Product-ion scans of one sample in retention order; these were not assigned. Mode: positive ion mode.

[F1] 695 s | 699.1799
447.2961 100
117.0960 97
505.3375 85
563.3794 80
621.4210 76
389.2529 71
679.4618 68
438.2912 68
175.1367 66
467.3118 64
409.2704 52
496.3354 52
380.2479 47
233.1788 47
525.3538 45
157.1083 33
186.1286 31
99.0854 30

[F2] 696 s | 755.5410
467.3142 100
117.0962 99
482.3174 99
737.5046 96
424.2772 96
453.2976 95
706.4882 94
447.2959 92
395.2539 84
706.1560 83
496.3331 82
438.2894 82
511.3398 81
569.3801 79
175.1377 76
380.2476 76
709.4749 73
409.2713 72

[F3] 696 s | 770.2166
446.2924 100
447.2955 99
562.3741 99
475.3093 96
504.3278 95
417.2652 85
117.0956 85
563.3765 79
409.2727 78
533.3506 76
737.5002 73
554.3712 69
389.2549 68
467.3143 67
679.4606 67
505.3344 67
438.2865 64
753.5032 60

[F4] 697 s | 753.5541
117.0964 100
175.1369 72
482.3165 71
477.3058 66
453.2953 64
737.5013 61
505.3345 61
438.2915 60
621.4200 57
447.2965 56
706.1528 55
409.2719 53
366.2311 52
709.4750 51
157.1263 50
419.2636 50
679.4614 48
99.0853 48

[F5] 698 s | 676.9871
555.3668 100
117.0946 97
674.9510 97
674.7017 95
99.0853 93
674.4487 93
584.3930 92
380.2496 84
255.1626 83
439.2795 79
675.4567 78
489.3228 78
133.0912 74
175.1358 67
548.3556 66
554.3750 65
467.3148 65
388.2446 64

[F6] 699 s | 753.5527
453.2949 100
467.3101 91
117.0955 88
737.5033 86
424.2744 79
505.3327 79
540.3559 75
709.4734 75
706.4846 73
175.1362 73
447.2940 69
482.3136 68
496.3315 66
438.2904 65
525.3515 64
679.4617 59
706.1553 57
419.2611 57

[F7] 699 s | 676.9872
133.0902 100
175.1377 93
504.3276 80
674.4471 79
519.3356 71
675.4575 71
583.3946 69
526.3434 68
674.9456 63
584.3870 62
117.0957 61
525.8480 60
410.2538 59
439.2878 58
563.3630 58
562.3648 56
512.3385 56
475.3058 54

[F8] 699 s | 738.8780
175.1375 100
409.2674 88
117.0953 85
679.4575 85
433.2779 83
233.1763 82
447.2928 80
621.4220 80
460.3048 79
489.3240 75
518.3472 69
665.4440 65
737.2451 65
496.3338 63
735.5032 62
186.1306 61
438.2875 60
549.3624 60

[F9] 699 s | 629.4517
438.2870 100
496.3307 91
621.4213 91
525.3478 88
554.3749 77
409.2704 68
489.3285 66
583.3946 65
467.3142 64
518.3391 62
380.2470 62
525.8596 58
541.3480 53
389.2498 50
433.2839 50
431.2821 49
554.8774 47
402.2580 47

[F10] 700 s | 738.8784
175.1385 100
117.0957 87
467.3122 79
505.3344 78
460.3050 75
438.2898 68
433.2786 68
496.3343 65
447.2969 65
723.4958 64
431.2885 63
665.4439 61
157.1288 59
489.3281 59
563.3817 59
409.2682 58
621.4210 58
402.2638 56

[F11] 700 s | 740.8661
409.2731 100
489.3244 87
467.3159 76
438.2936 74
117.0955 73
496.3324 71
737.5059 67
460.3065 67
447.2969 63
402.2634 61
389.2558 60
431.2837 59
380.2475 52
723.4946 51
518.3472 51
679.4578 51
525.3577 51
491.3242 50

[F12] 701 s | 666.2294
117.0953 100
663.4382 90
446.2873 77
475.3131 68
663.6937 67
175.1373 59
453.2936 57
562.3707 57
663.9393 55
511.3395 49
664.4452 49
391.2327 45
555.3635 44
467.3178 41
526.3475 40
554.3707 39
417.2632 38
461.3009 38

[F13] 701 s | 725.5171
706.1541 100
706.4881 91
706.8234 59
467.3128 57
438.2912 48
505.3379 47
447.2964 41
679.4628 41
496.3327 40
117.0960 40
563.3827 36
409.2713 34
380.2469 34
621.4202 33
389.2536 30
525.3536 28
186.1284 27
175.1382 26

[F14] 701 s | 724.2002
721.1634 100
721.4971 72
720.8299 56
706.4835 50
706.1571 48
467.3138 45
117.0963 38
438.2925 38
409.2713 38
679.4628 33
505.3359 31
447.2935 31
496.3363 30
389.2534 29
380.2511 27
621.4230 27
721.8341 27
175.1367 26

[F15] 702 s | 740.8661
402.2608 100
518.3450 97
431.2826 95
460.3044 95
467.3114 91
438.2908 89
433.2787 88
496.3332 87
489.3212 87
737.5061 84
409.2708 82
117.0958 81
723.4905 80
505.3387 79
447.2944 77
525.3535 72
679.4601 65
621.4229 63

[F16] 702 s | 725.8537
438.2913 100
706.4897 100
706.1553 96
409.2726 92
447.2968 74
467.3108 72
679.4636 69
389.2543 64
496.3345 62
117.0959 58
525.3557 57
621.4185 56
706.8212 56
505.3383 54
380.2492 49
563.3795 49
467.8109 46
554.3752 42

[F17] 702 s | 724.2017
721.1631 100
525.3540 85
447.2938 82
117.0958 76
409.2687 73
380.2488 68
438.2932 67
496.3332 66
505.3397 62
389.2535 60
563.3793 60
621.4211 60
467.3087 59
679.4655 58
721.4982 55
720.8307 54
175.1376 49
313.2032 38

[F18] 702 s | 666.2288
496.3326 100
591.3899 99
233.1792 93
446.2902 92
475.3090 88
555.3670 87
117.0958 85
461.2948 85
133.0917 83
467.3115 83
504.3312 82
490.3188 81
525.3533 80
87.0493 79
663.4409 78
409.2704 77
157.1285 77
663.6944 75

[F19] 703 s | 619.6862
525.3609 100
175.1360 96
389.2587 94
438.2857 87
496.3333 83
460.3105 64
617.4111 63
409.2698 62
432.2752 57
525.8557 56
380.7542 55
548.3607 55
518.3463 55
617.9047 52
186.1296 51
380.2552 49
447.2938 48
461.3033 47

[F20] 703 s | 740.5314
438.2897 100
460.3019 100
489.3236 97
431.2802 96
518.3452 92
737.4998 91
447.2943 84
679.4600 74
467.3097 69
433.2782 68
117.0954 66
409.2703 66
402.2598 64
723.4870 61
621.4199 60
563.3745 60
389.2507 57
496.3308 56

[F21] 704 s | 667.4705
665.9558 100
475.3089 71
117.0954 64
490.3166 63
467.3134 62
438.2890 62
533.3467 59
424.2743 54
133.0908 53
175.1378 48
446.2811 48
613.4128 46
388.2473 46
497.3215 44
432.2684 42
562.3760 42
570.3718 42
87.0479 42

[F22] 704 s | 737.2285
117.0966 100
467.3091 99
438.2889 95
518.3427 92
431.2817 92
460.3025 92
409.2703 81
402.2630 77
491.3224 72
380.2494 72
489.3225 71
175.1367 70
547.3657 70
505.3362 69
723.4859 68
665.4444 67
433.2773 66
447.2941 64

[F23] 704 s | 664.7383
496.3339 100
117.0957 96
525.3489 88
175.1373 81
447.2924 80
467.3101 75
504.3238 72
409.2719 69
554.3717 69
226.9542 64
432.2747 60
612.4099 60
389.2545 58
562.8744 58
577.3820 57
177.1157 57
562.3743 55
540.3543 53

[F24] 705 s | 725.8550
409.2697 100
447.2950 99
438.2885 96
467.3107 90
679.4598 86
505.3344 81
496.3307 76
389.2529 73
563.3770 68
525.3533 68
380.2487 66
621.4221 64
117.0954 63
438.7909 59
467.8127 51
496.8351 50
554.3715 44
175.1372 43

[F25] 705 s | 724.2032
467.3110 100
505.3342 92
447.2923 89
679.4606 87
409.2692 85
496.3305 81
563.3785 81
438.2905 80
621.4178 76
389.2526 72
525.3538 63
175.1368 59
117.0955 58
380.2496 53
467.8113 48
186.1273 46
554.3728 45
496.8299 44

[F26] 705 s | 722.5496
438.2883 100
447.2942 97
409.2687 82
467.3124 81
496.3327 80
679.4635 78
563.3774 62
389.2531 60
621.4195 57
505.3357 56
380.2487 55
117.0958 55
175.1366 54
525.3511 53
554.3709 44
496.8337 43
467.8133 41
313.2003 38

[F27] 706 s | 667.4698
665.9567 100
438.2876 53
496.3283 52
504.3325 36
417.2649 36
380.2489 36
467.3120 35
409.2695 31
489.3240 31
133.0899 30
583.3900 29
562.8739 28
505.3362 27
621.4212 26
511.3286 26
157.1281 25
431.2767 25
642.4299 25

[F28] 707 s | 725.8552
438.2900 100
467.3105 95
496.3311 89
447.2950 87
409.2696 84
679.4601 82
525.3508 74
505.3340 71
621.4207 70
563.3777 67
389.2535 66
117.0956 65
380.2488 61
438.7911 52
496.8325 50
554.3729 49
467.8134 45
175.1372 41

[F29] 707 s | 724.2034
467.3095 100
447.2948 91
438.2889 77
679.4578 75
409.2690 68
505.3346 67
496.3301 67
117.0955 64
621.4195 61
525.3521 57
563.3773 57
389.2511 49
380.2485 49
467.8117 48
175.1361 41
554.3734 37
351.2257 36
233.1778 35

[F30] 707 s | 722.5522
496.3324 100
438.2891 100
467.3103 93
409.2689 87
505.3350 86
447.2942 86
679.4604 84
563.3766 81
621.4185 77
117.0951 73
380.2486 72
525.3514 69
389.2536 68
175.1373 55
496.8322 53
467.8124 49
554.3725 45
186.1288 38

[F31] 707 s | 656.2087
453.2967 100
651.4324 71
424.2733 71
548.3523 70
505.3212 68
117.0958 64
366.2332 61
151.0895 58
395.2543 57
482.3124 57
540.3581 52
511.3371 51
446.2805 50
410.2547 49
482.8210 49
496.3310 49
387.2482 47
388.2488 46

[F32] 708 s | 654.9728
651.4355 100
652.4382 71
569.3807 62
651.9502 62
511.3366 62
417.7658 55
438.2876 55
512.3307 54
453.2988 54
652.6910 51
403.2564 47
504.3245 46
461.2946 45
402.2597 44
621.4193 44
409.2754 44
482.3185 43
115.0802 43

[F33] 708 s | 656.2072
117.0975 100
410.2570 98
380.2482 70
446.2884 68
504.3273 67
540.3522 67
525.3460 66
431.2758 66
417.2692 62
447.2916 62
496.3337 60
497.3210 58
395.2514 58
438.2886 57
518.3391 54
467.3149 53
554.3705 52
584.3829 52

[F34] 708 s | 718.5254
467.3120 100
505.3362 99
447.2920 91
117.0960 83
563.3752 74
679.4610 70
175.1366 69
438.2882 68
621.4183 65
409.2674 61
389.2541 61
496.3328 49
380.2493 47
233.1790 44
351.2260 42
554.3752 42
525.3500 40
157.1258 40

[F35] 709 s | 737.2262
431.2831 100
489.3222 85
460.3075 69
467.3090 66
409.2687 64
723.4863 64
389.2532 62
447.2945 61
438.2891 61
518.3495 58
117.0958 56
525.3539 55
380.2485 52
433.2785 51
665.4429 51
402.2597 50
547.3604 50
175.1358 49

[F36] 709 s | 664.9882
117.0957 100
554.3731 90
496.3318 84
438.2883 75
409.2728 73
525.3539 71
467.3125 70
547.3585 64
447.2930 64
583.3915 63
380.2523 61
226.9569 61
505.3330 58
460.3013 57
645.1792 55
87.0489 55
663.4276 55
621.4162 54

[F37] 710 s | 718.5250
447.2956 100
117.0956 95
679.4631 81
505.3371 76
438.2925 73
389.2538 70
467.3116 70
621.4211 69
563.3793 67
175.1367 62
409.2709 61
714.9810 55
525.3525 53
496.3320 51
380.2488 49
233.1782 44
715.2323 38
438.7943 36

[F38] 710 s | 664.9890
438.2918 100
496.3311 98
409.2724 94
117.0939 64
645.4387 59
554.3730 57
467.3136 56
447.2899 54
621.4129 54
496.8333 54
525.3531 51
380.2483 50
644.9318 48
431.2800 46
226.9555 43
144.0812 40
460.3000 39
583.4000 39

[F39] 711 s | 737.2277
496.3347 100
431.2826 98
117.0960 94
438.2900 84
460.3019 79
489.3281 72
518.3436 68
402.2632 68
467.3147 66
433.2780 65
409.2709 64
547.3646 61
389.2518 61
175.1361 58
157.1260 57
554.3730 56
467.8103 53
621.4240 53

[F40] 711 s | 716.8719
714.7317 100
715.2327 89
714.9811 83
714.4804 74
438.2898 56
117.0954 49
175.1375 48
409.2725 43
447.2971 42
467.3109 42
496.8361 41
496.3306 38
505.3366 38
621.4221 33
525.3549 33
380.2500 32
563.3771 31
679.4601 30

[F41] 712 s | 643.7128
640.4102 100
640.9144 86
641.9235 72
641.4288 71
496.3308 62
117.0954 60
438.2922 51
410.2571 50
511.3396 50
583.3953 49
417.2618 48
526.3508 48
576.3884 43
461.2943 40
347.2070 40
540.3527 39
424.2755 38
525.3483 38

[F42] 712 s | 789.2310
475.3073 100
467.3084 92
446.2869 82
725.5051 80
504.3303 79
562.8774 77
438.2901 77
175.1378 75
591.3900 74
417.2693 73
99.0856 72
740.5166 72
621.4213 67
409.2776 66
388.2406 65
447.2882 64
695.4571 62
737.5027 58

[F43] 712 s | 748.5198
725.8340 100
725.4982 82
726.1679 71
726.5035 26
726.8374 14
745.1754 10
744.8386 9
745.5095 9
725.4231 5
727.1630 5

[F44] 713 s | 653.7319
525.3477 100
117.0970 99
447.2922 98
518.3471 85
438.2915 80
467.3128 78
438.7887 68
496.3257 64
389.2429 59
583.3920 56
409.2674 54
460.3016 54
534.3441 53
634.4290 52
512.3230 51
431.2800 51
489.3227 51
505.3201 49

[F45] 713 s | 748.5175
725.8333 100
725.4980 88
726.1678 62
726.4997 26
745.1747 17
744.8313 15
726.8336 14
745.5012 9
727.1725 5
745.8411 4
725.4178 3

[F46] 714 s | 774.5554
725.4958 100
725.8284 91
726.1671 73
186.1275 52
467.3095 49
482.3140 45
679.4549 45
447.2910 45
117.0943 41
511.3329 38
409.2661 38
438.2908 38
99.0856 35
593.3890 34
621.4184 34
453.2960 33
175.1351 31
380.2481 31

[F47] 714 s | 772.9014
725.8323 100
725.4988 68
117.0947 60
726.1613 50
540.3486 46
737.5020 45
482.3163 40
175.1374 39
419.2610 37
453.2967 36
621.4144 33
395.2539 33
651.4301 32
535.3445 32
447.2954 31
540.8644 31
409.2666 29
467.3071 28

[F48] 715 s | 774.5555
725.8331 100
725.4932 85
409.2692 57
540.3580 55
726.1653 46
467.3119 44
395.2496 41
117.0953 39
424.2759 39
737.5016 37
511.3361 36
767.5096 35
621.4167 34
380.2494 32
438.7902 32
679.4544 32
569.3751 32
409.7709 31

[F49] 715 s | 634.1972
226.9545 100
631.3972 76
525.3423 68
453.3016 53
561.3646 52
569.3780 52
186.1290 50
632.4171 49
562.3731 48
117.0955 47
380.2465 47
402.2579 46
158.9680 44
87.0493 44
433.2873 43
540.3512 42
175.1358 41
555.3604 41

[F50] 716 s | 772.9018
117.0953 100
511.3360 91
725.8287 81
438.2886 80
709.4743 79
725.4958 79
482.3227 74
453.2938 72
525.3528 71
505.3379 70
380.2492 67
99.0849 66
467.3112 64
395.2537 63
175.1382 62
424.2754 59
447.2924 57
737.4963 57

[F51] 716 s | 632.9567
226.9539 100
631.3940 73
504.3248 45
453.2913 41
461.2923 35
468.3015 33
417.2657 32
490.3123 32
489.3148 30
598.3961 29
460.2992 26
569.3801 26
431.2781 24
467.3081 24
409.2665 23
475.3045 23
175.1362 22
433.2686 22

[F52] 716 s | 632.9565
226.9531 100
631.3932 73
158.9678 67
504.3286 63
447.2908 49
389.2572 43
554.3776 42
467.3122 41
525.3571 39
409.2711 38
505.3350 37
489.3138 36
491.3276 35
482.3154 34
496.3337 33
90.9821 33
591.3829 32
438.2895 32

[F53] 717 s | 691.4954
133.0907 100
689.4569 91
117.0947 86
490.3141 63
175.1394 60
497.3190 59
689.2031 52
591.3885 52
417.2666 51
555.3625 48
429.2878 48
467.8065 47
584.8865 47
688.9594 47
432.2794 47
613.9141 43
489.3142 42
504.3331 41

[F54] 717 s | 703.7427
226.9532 100
99.0864 82
117.0937 79
482.3189 53
395.2576 51
679.4621 47
592.3873 46
533.3455 43
555.3582 42
446.2816 41
357.2365 40
700.4603 40
540.3546 40
475.3082 40
166.0936 39
366.2368 39
438.2869 38
380.2481 38

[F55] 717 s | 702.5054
226.9571 100
681.9621 92
679.4592 79
475.3100 71
699.9569 69
117.0953 68
409.2738 63
447.2987 59
89.0666 58
175.1394 57
548.3687 56
681.4407 56
533.3570 55
562.3647 54
158.9673 52
389.2563 52
700.2169 51
467.3055 50

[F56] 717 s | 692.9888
117.0952 100
175.1360 79
133.0903 65
504.3289 64
157.1248 64
447.2773 62
691.4767 62
533.3456 59
526.8461 57
87.0497 57
562.3647 56
657.4384 55
99.0834 55
606.3962 55
681.4483 54
584.3832 53
469.3036 51
507.3224 51

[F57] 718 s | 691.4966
689.4489 100
117.0957 87
688.9557 80
133.0908 68
439.2786 64
233.1767 56
453.2942 56
475.3084 54
226.9529 53
417.2627 53
613.4107 52
671.4457 51
606.3962 50
688.4596 50
483.3090 50
512.3319 49
689.2139 48
115.0788 47

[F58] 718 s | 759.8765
438.2916 100
489.3255 78
518.3492 68
460.3009 67
505.3353 65
737.5000 64
679.4573 60
117.0962 55
431.2829 51
373.2413 50
389.2515 50
447.2958 50
665.4442 49
467.3074 49
547.3665 47
157.1101 47
409.2717 46
460.8037 46

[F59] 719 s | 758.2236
431.2818 100
460.3007 99
117.0970 97
438.2916 86
175.1357 78
737.5012 78
402.2601 76
409.2693 65
505.3330 60
447.2932 60
433.2807 59
467.3081 58
375.2355 57
157.1271 55
607.3981 55
554.3711 52
756.5038 51
518.8422 50

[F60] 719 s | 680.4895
678.1987 100
677.4164 76
677.4672 64
678.7098 59
678.4590 55
677.9594 45
555.3678 44
677.2131 36
468.2937 36
677.7134 36
117.0949 33
548.3589 32
381.2409 31
666.2090 30
175.1363 28
577.3708 27
497.8321 26
676.9630 25

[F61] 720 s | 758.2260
467.3109 100
438.2903 76
117.0949 72
409.2684 71
679.4637 65
447.2974 64
737.5030 63
433.2767 60
505.3359 56
431.2823 55
460.3057 54
175.1385 46
402.2639 45
518.3531 45
496.3340 44
491.3195 44
547.3692 43
99.0856 42

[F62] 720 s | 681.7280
678.4589 100
133.0909 78
679.4595 56
446.2920 55
504.3301 51
591.3961 50
435.2651 48
613.4107 48
475.3136 47
555.3657 47
381.2335 46
678.2023 45
175.1374 44
388.2505 43
417.7694 42
177.1182 42
359.2255 41
352.2224 41

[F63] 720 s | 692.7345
117.0950 100
606.4059 94
175.1358 87
417.2675 83
446.2922 80
439.2937 77
177.1171 73
418.2556 73
475.3058 71
563.3680 70
505.3365 69
99.0867 68
540.8596 66
548.3635 66
598.3976 66
490.8245 66
671.4495 65
577.3831 64

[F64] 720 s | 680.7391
677.4143 100
677.2157 94
678.4557 89
117.0972 83
133.0881 73
678.2087 73
569.3754 61
642.4267 56
677.7150 52
421.2464 51
446.2890 46
115.0815 46
512.3273 43
519.3383 42
490.3236 41
677.9595 41
431.2747 41
678.7123 39

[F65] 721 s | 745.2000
725.5010 100
725.8351 87
726.1705 55
438.2893 47
467.3148 41
117.0952 35
737.4994 34
505.3359 33
563.3766 32
496.3337 32
679.4608 31
447.2949 28
389.2554 26
554.3772 26
175.1358 26
313.2022 25
380.2483 24
438.7914 24

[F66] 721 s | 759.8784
460.3047 100
117.0956 90
496.3336 83
431.2829 80
467.3125 80
175.1381 79
409.2716 74
489.3225 71
447.2950 70
679.4617 68
737.4990 60
505.3341 57
525.3575 56
402.2642 55
438.2871 53
723.4909 52
433.2782 50
375.2378 49

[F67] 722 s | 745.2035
725.8345 100
725.5034 85
438.2919 69
726.1717 62
467.3118 62
496.3305 59
447.2936 56
389.2530 53
621.4227 52
409.2704 49
679.4598 48
380.2465 44
505.3381 43
467.8136 42
737.5016 41
525.3510 40
117.0964 40
99.0859 38

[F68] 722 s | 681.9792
446.2864 100
548.3490 76
133.0916 74
117.0964 73
175.1378 72
678.4534 71
584.3838 69
519.3238 69
679.4471 67
157.1253 66
541.3486 66
504.3291 65
490.3119 61
540.3586 61
483.3106 60
463.2871 60
177.1188 58
657.4453 57

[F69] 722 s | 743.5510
740.5044 100
525.3580 73
737.5084 72
409.2710 70
438.2909 69
496.3330 63
505.3336 62
679.4598 61
725.8297 61
725.5020 61
467.3120 58
563.3765 55
740.8434 55
621.4171 55
447.2937 54
740.2465 53
389.2517 52
175.1361 50

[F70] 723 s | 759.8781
431.2798 100
460.3036 100
438.2907 88
489.3226 87
409.2668 83
679.4627 83
467.3119 77
518.3450 76
496.3341 72
117.0953 72
373.2421 70
433.2798 70
389.2517 66
447.2957 66
547.8668 65
737.5028 65
547.3632 63
402.2605 63

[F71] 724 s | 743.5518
409.2695 100
438.2915 90
505.3365 86
447.2920 79
740.5043 77
679.4625 75
117.0959 75
467.3138 74
621.4150 73
496.3312 70
525.3513 69
737.4988 65
563.3815 65
389.2497 62
175.1379 62
380.2486 62
740.2468 49
496.8360 48

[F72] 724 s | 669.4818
666.2076 100
666.4570 95
665.9611 44
666.7080 44
666.9543 35
667.2051 30
667.4495 28
226.9559 25
117.0956 14
533.3441 14
482.3137 14
158.9698 14
667.7050 14
548.3581 13
446.2816 11
555.3627 11
424.2659 11
475.3048 10

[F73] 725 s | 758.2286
117.0956 100
431.2832 98
438.2895 93
175.1377 88
737.5035 82
489.3236 79
665.4455 74
460.3045 72
467.3141 71
621.4201 70
518.3409 69
373.2408 64
496.3309 61
233.1786 60
505.3345 60
433.2771 59
491.3217 59
157.1264 59

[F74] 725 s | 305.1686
212.2414 100
303.1456 61
91.0593 39

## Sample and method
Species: Mus musculus
MS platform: impact
Preparation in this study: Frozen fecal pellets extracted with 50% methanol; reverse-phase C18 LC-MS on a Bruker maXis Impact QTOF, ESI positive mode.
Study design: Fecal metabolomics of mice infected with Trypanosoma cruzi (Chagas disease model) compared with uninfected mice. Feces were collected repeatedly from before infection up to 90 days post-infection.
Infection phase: post
Treatment: Trypanosoma cruzi infection (CL+Luc)
Extract: 50% methanol
Method: LC-MS C18 positive ESI, maXis Impact
Material: feces
Health: Chagas disease (infected)
Time: day 49 post-infection
Latitude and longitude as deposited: 32.84 N, 117.26 W
Repository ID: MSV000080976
